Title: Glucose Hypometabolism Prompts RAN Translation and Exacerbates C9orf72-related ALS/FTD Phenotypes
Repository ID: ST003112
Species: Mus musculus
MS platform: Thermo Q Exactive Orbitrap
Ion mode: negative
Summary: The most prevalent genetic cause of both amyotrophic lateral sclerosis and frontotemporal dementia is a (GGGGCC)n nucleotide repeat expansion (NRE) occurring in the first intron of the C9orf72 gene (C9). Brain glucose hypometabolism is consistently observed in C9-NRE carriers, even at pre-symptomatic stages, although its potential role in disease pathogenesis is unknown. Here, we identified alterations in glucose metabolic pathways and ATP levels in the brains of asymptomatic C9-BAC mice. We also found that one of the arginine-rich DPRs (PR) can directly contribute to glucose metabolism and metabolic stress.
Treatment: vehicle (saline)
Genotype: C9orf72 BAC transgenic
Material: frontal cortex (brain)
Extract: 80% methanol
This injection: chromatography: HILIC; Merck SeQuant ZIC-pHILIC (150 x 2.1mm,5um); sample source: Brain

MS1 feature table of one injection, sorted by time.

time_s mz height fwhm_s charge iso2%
591 161.035 2.4e4 24 - -
591 176.056 2.2e4 7 - -
592 293.015 1.6e5 11 1 -
592 294.013 1.3e5 10 - -
592 377.085 8.3e4 12 - -
592 404.104 6.8e4 8 - -
592 496.178 5.6e4 9 - -
592 232.094 5.2e4 13 - -
592 170.044 4.2e4 13 - -
592 155.059 3.5e4 17 - -
592 237.008 3.5e4 22 - -
592 135.022 3.3e4 12 - -
592 335.022 3.0e4 6 - -
592 280.067 2.9e4 7 - -
592 323.098 2.7e4 13 - -
592 185.118 2.3e4 22 - -
593 206.030 2.5e5 35 - -
593 328.027 2.1e5 16 1 17
593 271.102 1.8e5 11 1 -
593 122.976 9.7e4 32 - -
593 283.068 8.5e4 10 - -
593 305.011 7.8e4 12 - -
593 307.113 7.5e4 12 - -
593 166.018 7.2e4 28 - -
593 334.125 6.9e4 10 - -
593 130.014 6.7e4 68 - -
593 259.091 6.3e4 11 - -
593 193.023 5.3e4 30 - -
593 159.041 5.2e4 12 - -
593 217.029 5.0e4 13 - -
593 228.009 4.9e4 23 - -
593 239.059 4.2e4 12 - -
593 112.012 3.7e4 25 - -
593 262.005 3.3e4 10 - -
593 351.982 3.1e4 5 - -
593 86.025 3.0e4 55 - -
593 311.109 2.8e4 6 - -
593 257.175 2.7e4 32 - -
593 139.999 2.6e4 29 - -
593 191.010 2.4e4 16 - -
593 277.104 2.0e4 12 - -
594 114.936 2.1e5 153 - -
594 369.993 9.8e4 11 - -
594 315.093 6.6e4 7 - -
594 477.145 6.4e4 9 - -
594 140.986 6.4e4 27 - -
594 323.072 5.8e4 11 - -
594 135.070 5.7e4 10 - -
594 295.102 4.2e4 11 - -
594 236.953 4.0e4 12 - -
594 424.153 3.4e4 7 - -
594 223.082 3.2e4 21 - -
594 365.116 2.6e4 11 - -
594 172.061 2.3e4 10 - -
596 124.040 3.0e5 188 - -
596 313.931 9.8e4 16 - -
596 200.054 6.4e4 13 - -
596 187.109 6.0e4 13 - -
596 132.982 3.4e4 17 - -
596 234.047 2.5e4 7 - -
597 122.025 1.7e5 11 - -
597 326.072 7.4e4 10 - -
597 238.007 4.8e4 12 - -
597 99.020 3.7e4 32 - -
597 144.078 3.5e4 10 - -
597 119.030 3.5e4 18 - -
597 237.950 3.1e4 18 - -
597 118.014 2.5e4 28 - -
597 202.026 2.3e4 23 - -
597 174.962 2.1e4 13 - -
598 309.046 2.2e5 11 1 -
598 334.991 2.2e5 11 1 -
598 239.003 1.7e5 12 - -
598 316.980 1.6e5 11 - -
598 210.931 1.3e5 18 - -
598 174.992 9.2e4 28 - -
598 310.991 9.0e4 10 - -
598 315.984 4.1e4 13 - -
598 230.103 3.6e4 12 - -
598 209.934 3.4e4 15 - -
598 279.052 2.8e4 6 - -
598 368.961 2.1e4 6 - -
598 155.008 2.0e4 7 - -
598 175.044 2.0e4 13 - -
599 309.994 1.1e5 10 1 -
599 100.004 1.1e5 122 - -
599 286.912 7.5e4 15 - -
599 125.900 7.1e4 9 - -
599 442.962 6.9e4 11 - -
599 333.995 6.3e4 11 - -
599 365.036 5.2e4 20 - -
599 202.083 4.1e4 10 - -
599 223.020 3.8e4 11 - -
599 464.949 3.8e4 6 - -
599 394.958 3.7e4 9 - -
599 154.018 3.5e4 9 - -
599 288.909 3.4e4 12 - -
599 328.963 2.8e4 10 - -
599 284.267 2.5e4 29 - -
599 194.996 2.5e4 7 - -
